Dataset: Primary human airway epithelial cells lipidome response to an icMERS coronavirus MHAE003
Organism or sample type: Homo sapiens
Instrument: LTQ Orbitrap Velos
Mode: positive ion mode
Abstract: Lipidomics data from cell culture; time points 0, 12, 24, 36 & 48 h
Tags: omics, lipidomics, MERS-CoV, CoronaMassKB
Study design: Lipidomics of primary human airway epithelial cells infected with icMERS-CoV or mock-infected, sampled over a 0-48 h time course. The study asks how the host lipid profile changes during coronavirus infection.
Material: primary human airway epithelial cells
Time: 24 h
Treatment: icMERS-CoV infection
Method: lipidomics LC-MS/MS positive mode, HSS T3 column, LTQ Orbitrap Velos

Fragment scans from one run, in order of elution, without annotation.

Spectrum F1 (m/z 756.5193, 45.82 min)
mz,intensity
184.1202,15
208.1046,53
337.4009,8
390.9793,4
426.4818,4
549.7120,53
556.8112,3
569.4713,4
571.6954,27
572.3982,5
589.8042,5
602.7802,5
614.6649,4
615.7450,60
616.7479,4
621.7115,4
642.6677,6
644.7209,10
658.7885,19
663.8442,3
664.7742,13
665.6373,4
669.6841,64
670.6971,4
682.7998,23
683.8268,4
693.7394,3
696.7477,4
697.8043,6
698.8098,13
713.7076,4
720.7787,5
721.6272,13
737.7625,4
738.7859,100
739.7200,28

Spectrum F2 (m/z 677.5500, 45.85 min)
mz,intensity
124.9999,2
184.0732,100
185.0768,28
186.0776,12

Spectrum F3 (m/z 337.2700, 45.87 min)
mz,intensity
83.1149,9
95.1142,24
109.0961,39
119.1320,4
121.1269,18
123.1476,28
135.1611,11
137.1829,22
151.1621,25
185.1867,6
191.2351,3
245.2894,71
281.1040,6
291.3361,6
319.3855,100
320.3231,5

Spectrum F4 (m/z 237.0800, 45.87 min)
mz,intensity
116.9682,52
134.9787,7
152.9891,2
195.0361,100
237.0833,13

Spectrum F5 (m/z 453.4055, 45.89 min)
mz,intensity
96.1114,58
324.6636,3
337.9915,2
341.3929,3
368.8550,3
381.3610,8
397.4777,100
398.3411,5
406.8865,3
424.7478,2

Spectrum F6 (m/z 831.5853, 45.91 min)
mz,intensity
184.2074,2
265.1478,3
283.1526,100
493.4039,7
495.5547,5
549.6571,38
550.7008,2
571.6572,50
572.2990,4
575.4827,3
589.6730,4
646.8951,7
718.8677,2
719.7335,3
773.7612,4
786.1575,10
797.9348,3
813.7878,16
814.6952,2

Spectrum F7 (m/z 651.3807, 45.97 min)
mz,intensity
103.0543,2
121.0648,39
149.0960,100
177.0909,11
251.0466,3
307.1091,14
363.1718,21

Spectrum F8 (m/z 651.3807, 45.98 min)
mz,intensity
149.0943,4
177.1074,10
363.2549,12
384.3933,2
419.3330,47
445.3176,14
475.3774,45
476.0148,2
529.5388,3
539.5331,2
595.4516,100
633.6636,3

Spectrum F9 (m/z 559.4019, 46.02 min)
mz,intensity
293.2761,2
433.4659,4
445.4694,3
447.5179,3
456.9621,3
483.6505,2
485.3549,7
495.7269,3
498.7038,2
499.8202,2
500.5363,4
501.6732,17
502.8397,48
503.5649,36
504.2694,5
512.8040,3
513.6653,8
514.6263,15
517.7245,3
522.8163,5
523.6801,5
524.5433,6
527.6446,3
529.6983,2
531.7966,3
540.7289,25
541.6270,100
542.6630,14
543.4954,3
550.2722,2

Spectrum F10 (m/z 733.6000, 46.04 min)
mz,intensity
184.1548,100
352.3167,5
457.8805,6
474.7165,6
545.6537,7
547.7733,6
548.7903,23
549.7537,4
575.6785,13
588.6907,5
591.7101,7
592.7528,51
597.8374,4
604.2908,9
620.7256,4
623.6609,8
629.9716,7
634.9337,7
637.7831,4
644.8997,6
657.6475,22
662.5946,4
670.9100,6
673.8121,6
674.7949,8
675.7662,73
676.8444,8
678.7988,11
687.6250,7
688.8188,9
697.9889,9
709.1458,6
715.1515,12
715.8271,53
716.7712,11
722.8995,5

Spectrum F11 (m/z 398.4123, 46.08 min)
mz,intensity
90.1264,2
92.0652,2
97.1016,6
99.1316,2
102.0915,11
103.9218,3
111.1172,3
119.0418,2
123.1172,3
195.9076,2
249.8692,3
268.3003,5
282.2776,4
285.1619,11
286.1653,15
300.3260,18
338.3422,9
338.3749,6
341.2244,14
342.2278,64
350.3782,15
352.3138,6
352.3590,8
368.3893,89
370.4037,4
380.3887,100
384.2561,3
389.2073,3

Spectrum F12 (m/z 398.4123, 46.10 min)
mz,intensity
272.2754,2
328.6970,2
337.7562,3
340.7912,5
342.3941,100
343.4023,4
354.4117,2
356.7152,3
369.4345,6
379.7906,3

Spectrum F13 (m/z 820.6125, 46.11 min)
mz,intensity
227.2226,74
227.9184,6
255.2557,100
255.9403,7
459.3729,2
460.3759,2
481.3305,5
482.3400,6
487.5328,3
515.4951,4
802.8608,8
803.7651,48

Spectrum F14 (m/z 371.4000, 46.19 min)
mz,intensity
116.9680,16
118.9838,2
159.0145,3
171.1125,3
192.8972,2
195.0359,100
196.0377,2
268.9496,7
301.3274,2
310.9965,7
329.0072,10
353.0428,4
355.0700,2

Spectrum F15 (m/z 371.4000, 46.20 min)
mz,intensity
99.1015,4
124.0744,3
129.1656,8
133.0540,7
147.1369,6
161.1421,5
171.1218,7
185.0931,3
195.0844,26
203.1501,11
217.2411,3
227.2778,4
231.2719,4
241.2146,7
242.2706,7
245.2287,3
278.7505,3
287.0792,3
295.2030,9
311.1337,9
326.3576,3
329.1171,58
330.1704,5
353.3319,45
355.1853,100

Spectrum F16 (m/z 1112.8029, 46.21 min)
mz,intensity
95.0855,2
99.0441,2
111.0443,2
227.2004,92
255.2316,24
283.2632,100

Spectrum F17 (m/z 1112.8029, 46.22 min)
mz,intensity
227.2269,19
255.2394,16
283.2829,100
359.3691,2
415.3051,2
487.4474,3
531.5179,2
587.6667,2
1096.0082,19

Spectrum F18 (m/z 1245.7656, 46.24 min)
mz,intensity
339.4113,23
372.4154,9
498.6690,12
522.0507,23
548.7180,16
556.8669,21
638.4731,10
666.0339,14
678.6851,12
736.2838,23
738.8157,41
767.9226,11
798.8934,17
823.9052,14
851.0822,9
857.7137,12
860.0753,39
959.1581,24
1040.0659,25
1043.0601,100
1088.1556,51
1093.2305,21
1104.2188,70
1116.2170,70
1131.2739,34
1132.1719,52
1133.0007,38
1134.3781,40
1140.2192,21
1172.3810,10
1180.2754,21
1185.2139,25
1201.4835,22
1211.6650,15
1228.3713,37
1229.3251,14

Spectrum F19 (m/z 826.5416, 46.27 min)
mz,intensity
106.9167,3
184.0732,100
227.2004,41
228.2037,23
229.2066,8
255.2315,34
256.2344,29
257.2382,9
340.3731,2
350.6672,2
405.3210,2
462.1945,2
472.0777,2
571.3257,2
623.9924,2
806.2297,2

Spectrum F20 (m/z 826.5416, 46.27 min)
mz,intensity
184.2239,39
228.2879,39
229.2553,10
316.7424,4
387.2452,5
470.4854,6
472.4168,3
477.2014,3
512.7399,5
522.8815,4
544.6432,3
545.8582,7
551.6890,5
560.5521,7
567.2443,4
569.6921,3
583.2794,3
600.0496,3
615.6993,5
626.7405,8
639.8253,5
641.7387,16
655.7510,4
688.0137,3
714.9177,3
725.8462,3
750.0166,3
767.8324,5
768.9187,5
781.9061,4
790.9164,3
792.1284,3
792.9086,22
795.7957,3
808.8313,100
809.7996,12

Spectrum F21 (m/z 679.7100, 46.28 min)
mz,intensity
184.0732,100
185.0769,46
186.0775,59
187.0810,17
188.0826,3
340.3557,5
623.3770,3

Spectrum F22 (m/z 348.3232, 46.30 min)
mz,intensity
110.1030,4
137.1198,8
184.1116,8
207.0811,15
225.0352,11
232.2098,7
235.1932,18
243.2330,8
260.1599,5
292.3669,14
293.3369,5
303.3770,8
305.3359,7
313.3227,12
330.3856,100
331.4005,59

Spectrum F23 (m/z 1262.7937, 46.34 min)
mz,intensity
331.9116,15
345.3651,12
414.4222,43
427.2196,13
437.3925,18
531.5597,12
623.5742,13
677.5309,21
679.4728,17
711.7891,38
759.7686,13
792.9701,18
931.9235,60
937.5411,15
938.8013,19
946.7177,30
952.9026,41
987.6533,29
1003.8973,15
1024.3138,13
1036.1962,12
1058.5599,30
1086.6062,12
1150.3083,33
1151.3114,65
1157.4940,13
1162.1580,19
1191.1552,12
1196.1857,19
1198.8218,15
1206.0780,55
1212.9098,27
1231.7434,32
1237.7261,20
1245.2554,100
1246.1211,35

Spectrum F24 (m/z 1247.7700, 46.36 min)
mz,intensity
296.8044,20
307.1245,33
329.1616,23
361.3107,49
408.7327,29
556.6726,24
573.5806,33
581.8416,24
599.5936,33
637.0049,45
655.6017,21
718.0574,18
746.7172,30
754.6241,30
771.9740,93
795.6494,38
796.8567,20
800.1155,35
822.0304,18
841.6882,40
882.7971,100
897.3280,17
925.0433,39
940.9634,36
949.0035,21
982.0479,31
994.2798,22
1037.5033,18
1044.9023,84
1045.9501,49
1088.8546,62
1106.1108,37
1136.1487,76
1186.4854,26
1204.4725,25
1231.3182,50

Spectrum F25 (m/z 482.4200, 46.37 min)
mz,intensity
109.1012,2
123.1170,4
140.1435,2
212.2371,3
226.2165,3
296.3314,3
310.3107,3
418.4241,7
433.4157,3
434.4187,100
435.4214,18
464.4834,4

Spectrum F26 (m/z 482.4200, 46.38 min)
mz,intensity
123.1361,2
463.7770,4
464.7251,17
465.5437,100
466.3869,3

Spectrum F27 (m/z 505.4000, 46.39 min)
mz,intensity
407.4452,3
421.4835,3
447.4952,7
448.4465,21
449.4220,69
460.5446,2
463.6586,2
473.6552,2
475.7217,2
477.6897,2
487.5483,100
488.5762,8

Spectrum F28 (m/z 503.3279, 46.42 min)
mz,intensity
391.2036,5
419.2346,18
446.2898,6
447.2657,100
475.2968,2
503.3276,67

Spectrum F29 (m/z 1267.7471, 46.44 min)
mz,intensity
226.0684,2
388.1208,9
730.2367,4
740.5648,2
902.6169,94
1064.6688,25
1267.7495,100

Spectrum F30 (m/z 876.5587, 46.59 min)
mz,intensity
481.5465,58
501.5787,11
547.7158,26
575.7797,17
595.6381,8
599.7068,11
616.7871,9
622.7731,12
632.7822,11
634.8008,12
650.6433,33
668.6725,18
683.6097,13
691.1121,16
691.9467,72
696.7969,20
700.8999,9
741.8844,12
758.7882,8
765.1476,17
778.0276,9
789.8348,14
800.9507,9
806.0920,13
813.8849,9
816.7590,32
817.8341,23
818.9906,50
823.6835,10
830.2776,21
840.4387,9
842.9141,23
844.9683,22
858.1893,18
859.0144,100
859.9502,32

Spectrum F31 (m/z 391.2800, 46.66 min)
mz,intensity
113.1479,30
135.1712,3
149.0954,79
167.1951,12
223.2552,2
261.2894,12
279.2737,100
279.9281,6
333.3768,5

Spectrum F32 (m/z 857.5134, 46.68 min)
mz,intensity
265.0837,2
283.0415,100
575.6694,43
597.6500,78
598.6112,2
615.6669,9
672.7429,3
839.9185,3

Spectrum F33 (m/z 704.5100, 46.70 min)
mz,intensity
124.9996,2
184.0731,100
185.0767,26
186.0773,12

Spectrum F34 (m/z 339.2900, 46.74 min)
mz,intensity
138.0836,43
192.1672,67
241.2730,45
279.2642,98
322.6681,100

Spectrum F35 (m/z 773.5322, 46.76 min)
mz,intensity
184.0684,13
184.9907,6
338.4150,3
364.4413,2
475.5490,3
515.0867,3
519.5969,3
583.8180,2
588.7290,13
589.7601,2
601.7266,28
616.0927,2
619.7783,5
629.7820,3
632.8741,4
654.7004,3
660.7642,15
661.8450,9
675.8093,19
681.7659,9
686.1963,3
697.7518,4
699.8467,4
713.0208,3
713.7812,14
714.8014,28
715.8488,7
717.7375,3
728.7423,4
730.0565,2
737.8865,22
739.8682,2
741.9496,5
754.8767,8
755.8036,100
756.7792,7

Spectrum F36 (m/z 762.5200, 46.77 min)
mz,intensity
184.1288,13
185.0702,3
475.4461,3
575.7247,13
576.7599,19
577.7267,100
578.8296,2
621.8003,2
744.8348,7

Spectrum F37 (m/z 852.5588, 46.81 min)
mz,intensity
281.2951,11
318.8709,7
340.2848,10
405.4126,18
462.4889,22
492.6884,13
538.6761,9
553.8180,9
566.5745,17
578.6929,10
582.7128,15
583.7561,11
584.8333,7
599.6642,10
620.5439,9
657.6995,8
661.8745,9
662.6746,7
675.6016,26
680.6436,13
696.9188,10
697.7842,20
699.0781,21
736.9386,10
741.0317,13
765.9707,23
773.1365,13
776.8107,8
789.0319,10
794.9922,19
816.9387,11
817.9434,16
820.6744,12
824.7797,13
834.9260,100
835.9103,17

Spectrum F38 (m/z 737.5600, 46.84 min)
mz,intensity
155.0641,5
184.0557,5
211.1446,4
245.2522,14
247.2894,3
263.3050,7
283.2796,8
301.3403,9
303.3720,8
319.3297,7
339.3702,13
391.4320,3
401.4838,4
419.4333,5
449.4622,4
455.3958,8
457.4260,7
475.4245,100
527.6748,3
529.4771,3
550.6820,14
551.6892,8
552.7050,26
583.6332,8
596.5544,5
601.6874,32
635.5299,3
639.7507,4
661.6277,18
678.6956,5
679.7671,16
681.7314,8
691.6550,6
701.6942,4
719.7117,16
720.7635,6

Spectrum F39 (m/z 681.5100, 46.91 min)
mz,intensity
124.9997,5
184.0732,100
185.0769,36
186.0775,34
187.0811,4

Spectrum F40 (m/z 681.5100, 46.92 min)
mz,intensity
184.1076,100
185.0938,42
186.1019,29
187.0395,5
625.6788,2
662.8079,2
663.6978,5
